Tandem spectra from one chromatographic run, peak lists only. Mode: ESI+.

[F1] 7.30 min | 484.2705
484.2681 (999); 466.1750 (318); 447.2486 (212); 424.0191 (212); 409.1043 (212); 387.2217 (212); 369.1494 (318); 309.9467 (106); 307.9927 (106); 304.8953 (106);
280.1010 (212); 277.7633 (106); 272.1356 (530); 267.0384 (106); 263.0209 (106); 255.1265 (212); 235.0197 (106); 234.1437 (106); 231.0466 (106); 224.0446 (106);
223.0801 (106); 218.1248 (106); 216.0623 (106); 213.1348 (212); 211.0349 (106); 206.0909 (106); 197.0942 (106); 185.0973 (106); 177.0641 (106); 162.0258 (106);
157.1102 (212); 117.0925 (106); 99.0728 (106); 79.9445 (106); 70.0597 (106); 61.0826 (106)

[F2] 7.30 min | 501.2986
484.2959 (666); 483.2234 (666); 418.5097 (333); 417.5098 (333); 416.1842 (333); 405.8136 (333); 394.8390 (333); 387.2106 (333); 386.2350 (333); 384.3730 (333);
369.1440 (333); 368.0162 (333); 354.0669 (333); 351.1350 (333); 348.0790 (333); 346.0447 (999); 337.1640 (333); 335.9008 (333); 332.0381 (333); 330.2607 (333);
323.1406 (333); 318.0876 (333); 306.3596 (333); 279.0014 (666); 275.9791 (333); 268.1304 (333); 252.7593 (333); 213.0938 (333); 212.8477 (333); 204.0844 (333);
184.0853 (666); 171.1305 (333); 157.1120 (333); 136.0623 (333); 121.8760 (333); 100.0474 (333)

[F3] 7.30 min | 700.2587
656.2302 (999); 645.8563 (500); 634.7115 (500); 598.8942 (500); 591.9532 (500); 582.4790 (500); 564.5009 (500); 546.2558 (500); 516.6785 (500); 505.7763 (500);
501.3045 (999); 488.7598 (500); 458.0332 (500); 457.3898 (500); 443.9645 (500); 432.3711 (999); 426.3925 (500); 403.3966 (500); 403.1454 (999); 398.9968 (500);
389.1184 (500); 371.7001 (500); 370.1384 (500); 362.0313 (500); 321.1227 (500); 309.7933 (500); 295.1078 (500); 286.8231 (500); 277.0400 (500); 233.0697 (500);
223.0612 (500); 195.1399 (500); 194.0440 (500); 182.9107 (500); 166.8010 (500); 127.8255 (500)

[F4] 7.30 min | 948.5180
948.5152 (999); 816.8130 (13); 800.5117 (13); 770.9557 (13); 764.5616 (13); 700.7642 (13); 700.6451 (13); 700.4033 (25); 700.2397 (25); 699.8604 (13);
688.9946 (13); 680.5032 (13); 680.0524 (13); 627.9634 (13); 617.9490 (13); 610.7593 (13); 595.3158 (13); 587.0261 (13); 565.5699 (13); 495.6034 (13);
455.9362 (13); 444.2014 (13); 430.1764 (13); 380.7912 (13); 362.0821 (13); 348.0239 (13); 335.3884 (13); 321.1957 (13); 290.9795 (13); 281.2618 (13);
255.8071 (13); 242.2861 (13); 206.0001 (13); 186.8413 (13); 143.9318 (13); 80.0137 (13)

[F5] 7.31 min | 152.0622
146.8857 (200); 135.0382 (999); 134.0650 (400); 132.0305 (200); 128.8541 (171); 126.9310 (171); 124.0814 (171); 122.1105 (171); 121.1387 (171); 116.9786 (171);
116.0199 (200); 112.0044 (171); 111.1020 (171); 110.0394 (599); 109.0510 (200); 108.0874 (171); 107.9034 (171); 107.0758 (799); 106.0718 (400); 105.9069 (171);
104.0494 (171); 82.0390 (200); 80.0263 (200); 79.0574 (200); 77.0399 (400); 54.8917 (171); 53.9679 (171); 51.9441 (171); 51.0405 (200); 48.9223 (171);
47.9861 (171); 44.0459 (171); 43.9285 (171); 43.0333 (200); 42.0133 (171); 41.0434 (171)

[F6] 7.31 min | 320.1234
274.1077 (187); 257.9743 (187); 249.0398 (375); 243.9935 (187); 236.9392 (187); 235.0135 (375); 217.9838 (375); 207.0324 (375); 203.8457 (187); 191.9668 (749);
191.0722 (187); 189.0282 (375); 186.9837 (187); 181.0605 (187); 177.9537 (749); 173.9921 (187); 170.0550 (187); 159.0789 (187); 158.0189 (187); 148.0701 (187);
145.9572 (999); 145.0706 (375); 141.0699 (187); 134.0471 (187); 130.0550 (562); 128.0513 (187); 127.0498 (562); 119.0503 (187); 117.9305 (187); 110.0041 (187);
104.9027 (187); 102.0592 (187); 99.0645 (187); 84.0484 (375); 70.0656 (375); 58.0684 (187)

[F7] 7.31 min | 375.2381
375.2366 (398); 358.1993 (59); 330.1537 (89); 313.2365 (59); 260.1911 (59); 247.1052 (30); 241.1218 (30); 216.1121 (30); 215.1154 (30); 205.0514 (30);
203.1660 (119); 189.1673 (173); 187.0778 (59); 182.1912 (30); 177.0643 (30); 175.1489 (30); 173.0572 (59); 172.0990 (30); 171.9571 (30); 165.0741 (30);
159.0860 (30); 158.0825 (30); 154.8619 (30); 152.0642 (999); 143.1557 (30); 141.0749 (30); 135.0349 (59); 130.0950 (59); 119.0687 (30); 116.0457 (30);
115.0848 (59); 112.0967 (30); 95.0619 (30); 69.9974 (30); 60.0829 (30); 59.9631 (30)

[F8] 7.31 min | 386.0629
306.0943 (91); 305.0551 (60); 253.9989 (30); 252.0852 (30); 238.1348 (30); 235.0049 (91); 230.1462 (30); 222.0048 (30); 218.1519 (60); 216.9890 (60);
211.0066 (30); 208.0426 (30); 205.0232 (30); 174.0440 (999); 156.0289 (30); 155.0876 (30); 152.0625 (91); 137.0659 (60); 136.0674 (60); 135.0333 (60);
134.0275 (60); 124.0798 (30); 123.0643 (30); 120.9686 (645); 119.0135 (411); 116.0653 (30); 112.0535 (30); 110.0748 (91); 103.8903 (30); 97.0273 (30);
95.8844 (30); 89.0767 (30); 86.0599 (30); 76.0195 (30); 73.0290 (30); 70.0668 (60)

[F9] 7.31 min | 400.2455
383.2252 (507); 365.2154 (254); 329.2070 (634); 311.2126 (254); 299.1221 (254); 299.0005 (254); 286.1693 (254); 251.0999 (999); 250.1077 (818); 237.1491 (254);
229.1367 (254); 196.9622 (507); 184.0607 (127); 178.9374 (254); 174.0422 (380); 172.0824 (127); 164.0573 (127); 157.1086 (127); 156.0833 (254); 155.0841 (380);
152.0625 (127); 146.0404 (127); 144.0736 (127); 140.0884 (127); 139.0557 (127); 137.0659 (254); 136.0657 (507); 127.0878 (254); 110.0763 (254); 106.0530 (254);
103.0655 (380); 102.0592 (935); 97.0328 (254); 73.0314 (254); 72.0833 (254); 70.0680 (507)

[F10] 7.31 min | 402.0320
400.2530 (666); 382.1640 (333); 375.4626 (333); 351.9469 (333); 344.8957 (333); 332.0000 (333); 331.2194 (666); 329.2095 (999); 326.1618 (333); 311.7632 (333);
298.0560 (333); 287.9980 (333); 286.1027 (333); 269.9818 (333); 266.1758 (333); 255.0796 (333); 253.0434 (666); 251.0933 (333); 250.1033 (333); 242.1048 (333);
231.2412 (333); 228.1316 (333); 198.9574 (333); 198.7632 (333); 194.8281 (333); 190.0188 (666); 188.2252 (333); 177.1129 (666); 170.0348 (333); 155.0036 (333);
141.0215 (333); 129.1047 (333); 112.0565 (666); 102.0578 (333); 97.0342 (333); 72.0821 (333)

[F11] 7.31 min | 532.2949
532.2949 (999); 367.8602 (59); 363.0565 (59); 362.3178 (59); 353.0367 (59); 329.2198 (117); 328.1853 (59); 324.9320 (59); 311.1754 (59); 309.7986 (59);
303.1093 (59); 287.9742 (59); 257.1713 (176); 251.0755 (59); 249.8744 (59); 247.8790 (59); 240.1430 (117); 239.1618 (117); 236.0661 (59); 222.1262 (59);
219.2181 (59); 217.8034 (59); 215.1443 (59); 212.1124 (59); 205.0876 (59); 202.0438 (59); 200.1048 (59); 199.0843 (59); 196.1584 (59); 190.8741 (59);
185.0841 (59); 184.0816 (59); 155.9078 (59); 143.0162 (176); 129.1079 (176); 84.0806 (117)

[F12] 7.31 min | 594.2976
594.3018 (999); 577.2780 (36); 576.3060 (36); 553.6751 (36); 532.2885 (73); 510.0367 (36); 496.3112 (36); 494.0251 (36); 479.2591 (296); 437.0392 (36);
422.8223 (36); 403.2135 (36); 391.2230 (36); 374.1620 (36); 334.0003 (36); 302.7669 (36); 276.1825 (36); 276.0470 (36); 272.1266 (36); 270.1041 (36);
259.1381 (36); 255.0639 (36); 248.0406 (36); 235.1105 (36); 226.9995 (36); 213.1391 (36); 199.0565 (36); 184.8948 (36); 158.0984 (36); 125.9497 (36);
99.8901 (36); 88.0398 (36); 84.0819 (73); 76.9487 (36); 68.0407 (36); 59.9903 (36)

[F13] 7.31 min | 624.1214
594.3018 (274); 545.6587 (183); 443.9353 (91); 436.8365 (91); 433.1053 (91); 429.0786 (91); 420.0439 (91); 417.9267 (91); 402.0432 (183); 388.1989 (91);
384.0428 (183); 369.1390 (91); 365.1536 (91); 364.0748 (753); 359.8369 (91); 354.1096 (91); 351.0774 (91); 341.1605 (91); 327.1346 (91); 324.2914 (91);
322.9136 (91); 315.7437 (91); 315.2944 (91); 315.0249 (91); 297.0402 (91); 295.1105 (183); 272.9015 (91); 249.2749 (91); 231.0425 (91); 221.0906 (91);
219.1037 (183); 185.0974 (91); 171.0810 (183); 155.0719 (91); 152.0625 (999); 150.1707 (91)

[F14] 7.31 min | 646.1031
591.8205 (78); 582.1845 (78); 569.9169 (78); 548.6140 (78); 548.1138 (78); 527.1423 (78); 520.0739 (78); 442.9883 (78); 434.0710 (78); 419.6869 (78);
413.0197 (156); 407.4151 (78); 393.7594 (78); 386.0670 (999); 384.8805 (156); 381.2881 (78); 375.8821 (78); 366.0592 (78); 364.0587 (78); 363.0003 (78);
348.0767 (78); 341.3267 (78); 341.1138 (78); 282.9735 (78); 276.2082 (78); 274.1008 (78); 250.1833 (78); 246.8357 (78); 235.0114 (78); 216.0109 (78);
201.8321 (78); 194.0697 (78); 179.7844 (78); 177.1148 (78); 174.0477 (78); 156.0552 (78)

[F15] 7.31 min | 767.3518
645.0750 (999); 603.6537 (500); 598.0593 (500); 571.8410 (999); 561.1873 (500); 538.7767 (500); 532.4668 (500); 531.0344 (500); 518.8535 (500); 500.0063 (999);
497.1569 (500); 496.3519 (500); 491.3144 (500); 485.1287 (500); 483.5575 (500); 459.0689 (500); 457.7029 (500); 427.2669 (500); 394.9427 (500); 386.0642 (999);
368.7638 (500); 355.1814 (500); 328.6845 (500); 313.0872 (500); 312.2175 (999); 306.2837 (500); 283.1390 (500); 279.2083 (500); 249.1152 (500); 236.8484 (500);
233.1386 (500); 201.1319 (500); 198.9376 (500); 148.0342 (500); 143.1053 (500); 140.8663 (500)

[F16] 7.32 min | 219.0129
208.2417 (250); 191.0763 (250); 171.8284 (214); 171.1033 (214); 169.9893 (214); 168.9300 (214); 168.7930 (214); 164.8614 (214); 163.1857 (214); 162.1103 (214);
160.8513 (214); 160.1658 (214); 156.1046 (214); 155.0144 (214); 152.9861 (214); 152.0627 (214); 150.1400 (214); 149.9558 (214); 146.9319 (214); 145.0132 (214);
144.1312 (214); 143.0130 (214); 142.1002 (214); 139.9556 (214); 136.9329 (999); 121.0353 (250); 118.9248 (500); 98.9821 (250); 87.0406 (250); 86.0366 (250);
84.0846 (749); 70.0752 (250); 65.0374 (250); 62.0952 (250); 61.0268 (250); 56.9611 (250)

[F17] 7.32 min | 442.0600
424.1620 (37); 362.2809 (37); 362.0964 (74); 342.0832 (37); 304.3736 (32); 304.1064 (32); 303.7438 (32); 302.8114 (32); 302.2907 (32); 301.1141 (32);
300.1662 (32); 295.7704 (37); 292.1008 (37); 279.8572 (37); 273.0784 (37); 269.7282 (37); 262.1311 (74); 253.2853 (37); 248.0874 (74); 245.1279 (37);
230.0314 (37); 229.9164 (37); 229.0647 (37); 182.0853 (37); 168.9793 (37); 152.0610 (999); 136.0692 (74); 135.0318 (74); 133.0468 (37); 130.0424 (37);
129.1049 (37); 121.9151 (37); 97.0288 (333); 85.0319 (37); 59.8870 (37); 53.0776 (37)

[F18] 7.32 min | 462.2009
444.2114 (428); 429.1113 (285); 402.0269 (428); 341.0312 (999); 333.2077 (143); 329.1642 (285); 311.1536 (143); 287.9937 (428); 287.1381 (143); 258.1305 (143);
246.1102 (143); 244.1278 (143); 241.0916 (285); 240.1085 (285); 230.1252 (285); 225.2226 (143); 213.1046 (143); 212.1087 (285); 209.9568 (143); 209.0577 (143);
207.0428 (143); 205.0839 (285); 201.0944 (143); 185.1035 (143); 184.7786 (143); 183.0804 (143); 175.0098 (143); 152.0592 (285); 147.0717 (285); 136.0594 (143);
135.0318 (143); 134.0521 (143); 129.0698 (143); 126.0603 (143); 123.0552 (143); 72.0906 (143)

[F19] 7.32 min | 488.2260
488.2299 (999); 471.2542 (270); 401.1089 (135); 396.3410 (135); 392.7623 (135); 391.1902 (135); 379.7809 (135); 374.2143 (135); 373.2036 (270); 355.1899 (135);
347.7863 (135); 347.1863 (270); 347.0292 (135); 341.0235 (270); 330.1414 (135); 329.0367 (135); 323.1187 (135); 274.9418 (270); 273.1318 (135); 266.1579 (135);
258.2885 (135); 245.0663 (135); 244.1739 (270); 239.8516 (135); 232.1443 (135); 230.8357 (135); 225.9635 (135); 215.1508 (135); 199.0806 (135); 191.1249 (135);
187.0589 (135); 155.0354 (135); 147.1194 (135); 129.1017 (405); 127.0770 (135); 84.0460 (135)

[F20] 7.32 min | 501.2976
488.2857 (666); 484.2477 (666); 483.3945 (333); 483.2802 (999); 483.1411 (333); 467.1932 (333); 466.2793 (666); 442.2557 (333); 434.1742 (333); 404.9091 (333);
398.8687 (333); 398.1870 (333); 373.2335 (333); 371.9612 (285); 347.1628 (333); 338.1230 (333); 310.1554 (333); 305.2570 (333); 278.0779 (333); 244.0619 (333);
215.0148 (333); 212.8072 (333); 209.0699 (333); 204.9712 (333); 201.0386 (333); 180.9454 (333); 168.8971 (333); 165.8843 (333); 138.0435 (333); 129.1161 (333);
111.9853 (333); 84.0807 (333); 72.0822 (333); 70.9733 (285); 70.0658 (333); 50.9101 (333)

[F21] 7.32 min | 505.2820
501.3089 (500); 460.2417 (500); 415.0277 (250); 404.2194 (250); 400.2030 (250); 393.9023 (250); 364.0807 (250); 359.1687 (500); 358.0802 (250); 346.1371 (250);
343.0144 (250); 282.2274 (250); 278.3381 (250); 276.1619 (250); 258.1553 (250); 257.9499 (250); 253.1958 (250); 252.2106 (250); 251.9295 (250); 245.0641 (500);
230.1167 (250); 229.1477 (250); 227.2900 (250); 195.0521 (250); 189.9668 (250); 156.1977 (250); 155.0774 (250); 152.0610 (999); 139.0211 (250); 136.0725 (250);
129.1081 (500); 124.0440 (250); 92.1092 (250); 72.0822 (250); 71.9499 (250); 70.0634 (500)

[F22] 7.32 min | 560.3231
560.3262 (999); 558.5977 (90); 505.2878 (90); 486.0740 (90); 436.1824 (45); 428.0522 (45); 423.8205 (45); 418.1860 (45); 411.2942 (45); 395.2227 (45);
391.2208 (45); 372.4357 (45); 372.1943 (45); 348.0825 (90); 285.1626 (136); 278.0944 (45); 276.1689 (136); 271.1889 (45); 257.1695 (90); 250.0792 (45);
247.8617 (45); 230.1188 (45); 218.2166 (45); 217.0225 (45); 214.1254 (181); 200.1429 (90); 198.0647 (45); 194.9441 (45); 193.7784 (45); 182.8408 (45);
176.1569 (45); 169.9948 (45); 136.0659 (90); 129.1065 (136); 84.0820 (45); 78.0548 (45)

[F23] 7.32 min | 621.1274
621.1268 (999); 603.1265 (128); 571.6436 (64); 562.0341 (128); 560.8253 (64); 560.3229 (256); 492.0787 (192); 484.2384 (64); 466.0002 (128); 452.2478 (64);
452.0745 (64); 447.9573 (64); 440.2866 (64); 437.0928 (64); 429.0152 (64); 413.2574 (64); 412.0498 (64); 406.2082 (64); 387.1563 (64); 378.0109 (128);
377.2217 (64); 370.8616 (64); 361.0862 (64); 359.9388 (64); 358.0004 (64); 353.7849 (64); 348.0379 (64); 347.8622 (64); 346.0743 (64); 332.8358 (64);
319.8379 (64); 316.0489 (64); 269.1768 (64); 214.1193 (128); 213.0984 (64); 201.9622 (64)

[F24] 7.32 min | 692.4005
692.4091 (999); 605.1508 (56); 586.0610 (56); 554.5924 (56); 541.3119 (56); 537.5386 (56); 536.9393 (56); 521.7426 (56); 481.2001 (56); 449.0318 (56);
440.7497 (56); 437.2691 (56); 427.1194 (56); 426.9713 (56); 414.9476 (56); 407.9038 (56); 407.2285 (56); 365.7103 (56); 364.1639 (56); 348.9194 (56);
336.1592 (56); 334.2757 (56); 312.9212 (56); 260.2799 (56); 256.7437 (111); 236.7319 (56); 201.1283 (56); 195.1345 (56); 189.0845 (56); 167.1956 (56);
159.0915 (56); 133.9236 (56); 86.0966 (56); 77.9804 (56); 62.9620 (111); 47.0687 (56)

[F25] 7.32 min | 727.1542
692.4091 (373); 649.5813 (75); 630.9338 (75); 625.7412 (75); 625.6357 (75); 624.2585 (75); 622.9004 (75); 618.3350 (75); 613.1806 (75); 611.0874 (75);
607.1368 (75); 578.2045 (75); 558.1792 (75); 546.9110 (75); 530.4006 (75); 490.2379 (75); 401.9706 (149); 394.3040 (75); 391.4488 (75); 390.4456 (75);
388.9863 (75); 386.0731 (75); 378.6834 (75); 374.2714 (75); 369.0370 (75); 364.0781 (999); 347.8544 (75); 315.9415 (75); 310.6629 (75); 253.9634 (75);
248.0896 (75); 231.9495 (75); 215.8440 (75); 215.0003 (75); 209.8408 (75); 152.0627 (727)

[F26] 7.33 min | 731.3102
671.2976 (999); 643.9200 (500); 624.3323 (500); 620.0380 (500); 617.2206 (500); 601.9571 (500); 538.9570 (500); 532.2504 (500); 527.0883 (500); 525.0962 (500);
488.8884 (500); 487.9970 (500); 476.5685 (999); 467.3755 (500); 466.4523 (500); 456.1865 (999); 444.6736 (500); 424.0173 (500); 419.1867 (500); 391.6656 (500);
390.2485 (500); 368.0253 (500); 364.0941 (500); 357.1898 (999); 343.3632 (500); 313.1649 (500); 298.9232 (500); 291.9231 (500); 266.3093 (500); 239.0491 (500);
194.9324 (999); 185.0805 (999); 184.0858 (999); 173.1000 (500); 152.0662 (500); 67.9608 (500)

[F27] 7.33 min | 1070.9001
1070.9160 (999); 949.1193 (500); 577.8531 (250); 570.7435 (250); 560.4725 (250); 560.1831 (250); 546.8913 (250); 540.3608 (250); 474.7662 (250); 468.3908 (250);
458.4827 (250); 455.2235 (250); 443.0392 (250); 436.4467 (250); 430.9998 (250); 427.2704 (250); 421.8381 (250); 408.3637 (250); 404.8752 (250); 392.8319 (250);
385.2313 (250); 356.0406 (250); 342.9857 (250); 336.7650 (250); 332.8050 (250); 313.1549 (250); 294.0352 (250); 290.8628 (250); 283.2340 (250); 265.3263 (250);
260.8516 (250); 244.8573 (250); 244.2837 (250); 229.0158 (250); 202.0981 (250); 180.9700 (500)

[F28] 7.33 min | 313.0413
313.0430 (999); 295.0458 (500); 293.3464 (500); 291.8559 (500); 265.2508 (500); 259.8267 (500); 237.0023 (500); 225.7481 (428); 225.0729 (428); 224.1693 (428);
223.9000 (428); 223.2255 (428); 220.0432 (428); 215.7532 (428); 209.0578 (428); 208.1342 (428); 207.8707 (428); 207.1136 (428); 206.8043 (428); 204.1090 (428);
201.9083 (428); 201.1104 (428); 200.2523 (428); 197.9717 (428); 197.0553 (500); 196.8995 (428); 196.2000 (428); 195.9678 (428); 194.1444 (500); 165.0726 (500);
156.0327 (500); 150.9919 (500); 150.0298 (500); 138.1030 (999); 83.9674 (500); 64.0619 (500)

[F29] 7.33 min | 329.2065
312.1758 (185); 293.1852 (61); 272.1943 (61); 267.1562 (41); 255.1496 (327); 250.1703 (41); 237.1452 (41); 230.1530 (41); 225.1087 (41); 215.1261 (217);
213.1333 (41); 212.1537 (61); 208.1606 (41); 195.1228 (41); 175.1232 (753); 174.9949 (41); 172.1159 (41); 169.1146 (41); 158.0969 (189); 155.0844 (248);
152.0853 (101); 140.0887 (81); 137.0711 (41); 130.1001 (101); 129.1065 (41); 127.0896 (784); 116.0746 (340); 115.0880 (174); 114.1056 (182); 112.0894 (101);
100.0533 (61); 98.9905 (320); 98.0698 (61); 72.0775 (41); 70.0669 (999); 60.0547 (144)

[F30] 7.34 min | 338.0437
329.2050 (999); 255.1474 (400); 251.1605 (400); 237.0889 (200); 234.0024 (200); 222.0533 (200); 215.1261 (400); 212.1476 (200); 210.0892 (200); 204.0347 (999);
202.0781 (200); 195.1169 (200); 187.1608 (200); 183.0918 (400); 182.0929 (200); 176.0450 (200); 175.1288 (599); 173.2221 (200); 170.0864 (200); 168.0416 (200);
158.0580 (200); 155.1036 (400); 154.0901 (200); 145.0149 (200); 130.0488 (200); 127.0896 (400); 123.0567 (400); 116.0731 (400); 115.0895 (200); 114.1056 (400);
108.0452 (200); 101.0637 (400); 72.0799 (400); 70.0693 (200); 68.0489 (400); 46.0665 (200)

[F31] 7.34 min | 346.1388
302.1808 (165); 266.0777 (248); 258.1147 (165); 215.1219 (165); 213.0636 (83); 212.9282 (83); 199.0707 (83); 198.0904 (83); 197.1125 (165); 191.0822 (83);
185.0939 (165); 181.0570 (165); 176.9973 (83); 176.0599 (83); 174.9967 (165); 170.8240 (83); 167.1393 (83); 152.0870 (83); 139.0394 (165); 137.0579 (83);
136.0643 (165); 134.0359 (920); 125.9641 (83); 123.0583 (83); 120.9750 (248); 119.0153 (248); 116.0746 (83); 112.0582 (83); 98.9850 (999); 97.0288 (165);
88.0439 (83); 83.0491 (83); 80.9759 (83); 80.0415 (165); 70.0669 (826); 57.0715 (165)

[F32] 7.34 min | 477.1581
391.9662 (95); 376.3570 (95); 355.1582 (95); 350.1438 (95); 336.1799 (95); 308.1144 (189); 305.7532 (81); 305.1931 (81); 271.8953 (95); 250.0726 (95);
245.0201 (95); 238.1483 (95); 235.1109 (95); 233.0681 (95); 230.0890 (95); 207.0145 (95); 179.0599 (95); 175.1139 (95); 170.0608 (999); 167.0448 (95);
162.0280 (95); 156.0836 (95); 148.0653 (95); 139.0112 (95); 136.0643 (95); 134.0424 (95); 129.1049 (189); 124.0424 (95); 123.0334 (95); 118.0254 (95);
110.0721 (95); 88.0453 (95); 86.0966 (95); 72.0823 (283); 70.0611 (95); 60.8984 (95)

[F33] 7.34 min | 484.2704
484.2725 (999); 467.1447 (121); 424.0202 (121); 387.2116 (121); 355.0814 (121); 338.1307 (61); 335.3558 (61); 323.1490 (61); 309.9821 (61); 309.1266 (61);
291.9520 (61); 291.7839 (61); 283.0567 (61); 272.3381 (61); 272.1549 (243); 272.0111 (121); 255.1227 (61); 249.0469 (61); 238.0789 (61); 235.0182 (121);
231.0408 (61); 229.1371 (61); 227.1184 (61); 213.0779 (61); 211.0232 (61); 203.8260 (61); 194.0837 (61); 177.0347 (121); 170.0626 (61); 160.0040 (61);
152.0645 (121); 148.9661 (61); 145.0691 (61); 120.0278 (61); 112.0359 (61); 84.0511 (61)

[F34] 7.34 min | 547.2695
547.2661 (999); 529.2653 (21); 517.2550 (21); 503.2523 (21); 484.2663 (21); 451.8355 (11); 416.3086 (11); 413.0346 (11); 355.1370 (11); 346.1920 (21);
307.2097 (21); 293.3103 (11); 286.1127 (11); 272.1317 (11); 271.9880 (11); 259.1543 (32); 223.0806 (11); 213.1395 (11); 212.0125 (11); 205.7990 (11);
194.0406 (11); 185.0576 (11); 184.0839 (21); 175.1213 (32); 171.9482 (11); 163.8398 (11); 158.0969 (21); 157.1124 (21); 153.0278 (11); 152.0575 (11);
115.0955 (11); 113.0527 (11); 112.0522 (11); 88.0189 (11); 70.0693 (21); 42.0681 (11)

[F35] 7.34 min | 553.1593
553.1669 (514); 547.2628 (999); 509.1271 (132); 455.1066 (380); 453.1479 (132); 428.0552 (132); 424.0954 (66); 423.0831 (66); 380.0740 (132); 332.9025 (132);
332.1158 (66); 331.0767 (66); 309.0747 (132); 305.0458 (197); 297.1207 (66); 292.0264 (66); 286.1507 (66); 280.3488 (66); 258.0673 (132); 244.0509 (66);
235.0419 (66); 229.1201 (132); 228.1362 (66); 226.1537 (66); 211.0294 (66); 199.0053 (66); 184.0858 (66); 179.0355 (66); 177.0365 (132); 155.0739 (66);
148.0601 (66); 145.0657 (66); 99.0619 (66); 86.1005 (132); 55.9054 (66); 54.9626 (66)

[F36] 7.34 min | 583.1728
583.1693 (999); 566.1497 (226); 565.1603 (170); 553.1570 (170); 538.1384 (170); 508.1382 (972); 491.1128 (226); 484.1395 (170); 463.1044 (226); 454.1177 (969);
437.1046 (226); 436.1150 (536); 409.0940 (170); 388.0722 (226); 379.0883 (382); 362.0536 (412); 355.0867 (451); 322.0611 (283); 307.0644 (372); 304.0599 (226);
289.0488 (170); 280.0547 (226); 277.0594 (170); 276.0825 (170); 265.0380 (226); 261.0628 (226); 258.0605 (113); 235.0290 (283); 231.0514 (308); 227.0719 (226);
211.0273 (560); 203.0582 (170); 201.0426 (170); 185.0461 (113); 177.0403 (170); 169.0671 (170)

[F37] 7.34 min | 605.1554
588.1177 (170); 587.1400 (340); 583.1659 (340); 543.1249 (340); 508.1477 (170); 476.1023 (999); 458.0976 (170); 454.1297 (255); 449.0854 (85); 443.0896 (85);
436.1091 (340); 424.7179 (85); 419.0717 (170); 410.4795 (85); 409.1139 (170); 402.2722 (85); 402.1228 (85); 379.0746 (170); 362.0724 (170); 355.0973 (170);
332.0466 (424); 322.2074 (85); 313.1475 (85); 308.0527 (85); 307.0619 (255); 278.0967 (85); 275.2029 (85); 271.1866 (85); 268.0874 (85); 266.0754 (85);
257.8099 (85); 246.2845 (85); 238.2437 (85); 198.0825 (85); 191.7686 (85); 166.0726 (85)

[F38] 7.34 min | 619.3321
605.2856 (666); 605.1716 (999); 602.3123 (666); 578.8468 (333); 572.5782 (333); 543.1085 (333); 531.0223 (333); 524.9223 (333); 516.2167 (333); 512.4208 (333);
505.3195 (333); 486.2383 (333); 484.2570 (333); 476.0962 (666); 435.1939 (333); 431.1633 (333); 421.7429 (333); 421.0101 (333); 396.9428 (333); 388.7674 (333);
380.3371 (333); 374.1464 (333); 372.2188 (333); 359.0036 (333); 351.8447 (333); 341.1922 (333); 332.0261 (333); 330.4097 (666); 293.2116 (333); 250.0548 (333);
228.1680 (333); 198.9121 (333); 185.8499 (333); 142.8215 (333); 107.0862 (333); 91.9164 (333)

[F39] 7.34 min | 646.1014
619.3279 (124); 548.0225 (62); 536.5323 (62); 517.1304 (62); 500.3371 (62); 486.0927 (62); 484.0251 (124); 461.1769 (62); 442.9860 (62); 433.4746 (62);
416.2770 (62); 407.8556 (62); 398.1449 (62); 396.0054 (62); 386.0565 (999); 383.3552 (62); 369.0748 (62); 368.0388 (62); 348.7016 (62); 332.7743 (124);
320.3383 (62); 309.3342 (62); 305.0066 (62); 295.3476 (62); 291.7527 (62); 255.1227 (62); 239.9779 (62); 233.1196 (62); 211.9941 (62); 204.0929 (62);
185.0155 (62); 177.1674 (62); 174.0443 (124); 157.0578 (62); 128.0818 (62); 86.0979 (62)

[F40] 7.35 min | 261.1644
254.7119 (200); 251.1448 (200); 244.1167 (200); 243.9981 (200); 207.2348 (200); 203.1102 (200); 202.8619 (200); 186.9954 (200); 171.9776 (400); 147.1193 (200);
139.0724 (200); 131.1360 (200); 130.0952 (200); 129.1080 (400); 127.0468 (200); 121.9693 (200); 115.0517 (200); 114.0425 (200); 109.0379 (599); 103.0613 (200);
102.9101 (200); 99.9843 (200); 98.9863 (999); 97.0315 (400); 86.0444 (200); 85.0305 (400); 84.9062 (200); 84.0859 (999); 80.9594 (200); 72.9547 (200);
70.0328 (200); 69.0343 (200); 60.9027 (200); 59.9425 (200); 56.9866 (200); 54.9897 (200)

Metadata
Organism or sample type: Homo sapiens
Acquired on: ABI Sciex 6600 TripleTOF
Study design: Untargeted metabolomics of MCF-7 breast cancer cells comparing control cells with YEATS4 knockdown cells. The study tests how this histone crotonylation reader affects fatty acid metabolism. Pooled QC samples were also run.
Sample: genotype: wild type; strain: MCF-7; material: breast cancer cells; chromatography: Reversed phase; ACQUITY UPLC BEH Amide (100 x 2.1mm,1.7um)
Title: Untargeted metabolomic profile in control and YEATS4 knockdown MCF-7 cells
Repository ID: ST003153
